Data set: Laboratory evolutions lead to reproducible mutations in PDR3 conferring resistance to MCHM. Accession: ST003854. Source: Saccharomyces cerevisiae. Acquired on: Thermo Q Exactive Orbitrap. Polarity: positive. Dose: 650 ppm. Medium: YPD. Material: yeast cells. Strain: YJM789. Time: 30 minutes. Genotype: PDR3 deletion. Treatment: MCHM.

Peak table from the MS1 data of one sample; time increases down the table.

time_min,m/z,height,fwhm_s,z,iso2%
3.61,414.465,8.5e4,6,-,-
3.61,166.955,7.8e4,7,-,-
3.61,194.000,7.6e4,4,-,-
3.61,316.952,7.6e4,4,-,-
3.62,73.587,7.2e5,6,-,-
3.62,264.944,4.9e5,30,-,-
3.62,129.139,2.3e5,9,-,-
3.63,369.927,7.5e5,9,2,-
3.63,370.177,5.4e5,9,-,-
3.63,492.900,2.3e5,10,3,-
3.63,173.030,1.8e5,36,-,-
3.65,285.648,1.3e5,6,-,-
3.65,108.023,8.9e4,8,-,-
3.66,102.038,4.0e5,8,-,-
3.66,413.965,1.9e5,13,-,-
3.66,274.450,1.3e5,17,-,-
3.66,272.951,1.2e5,23,-,-
3.66,412.950,1.1e5,8,-,-
3.67,373.925,2.0e6,8,2,-
3.67,498.231,7.1e5,7,3,-
3.67,137.987,9.4e4,17,-,-
3.67,100.033,9.3e4,10,-,-
3.67,85.068,8.4e4,7,-,-
3.67,155.107,7.9e4,4,-,-
3.69,374.176,1.2e6,10,-,-
3.69,156.966,2.9e5,53,-,-
3.69,210.933,2.5e5,33,-,-
3.69,238.928,1.8e5,34,-,-
3.69,127.039,1.7e5,36,-,-
3.69,155.082,1.4e5,39,-,-
3.69,151.039,1.3e5,4,-,-
3.69,99.081,1.2e5,31,-,-
3.69,138.092,1.0e5,4,-,-
3.70,236.126,2.4e5,9,-,-
3.70,255.157,1.1e5,15,-,-
3.70,104.071,1.0e5,47,-,-
3.71,112.520,1.7e5,7,-,-
3.71,374.677,1.7e5,8,-,-
3.73,273.949,7.2e5,31,-,-
3.73,377.924,3.9e5,7,-,-
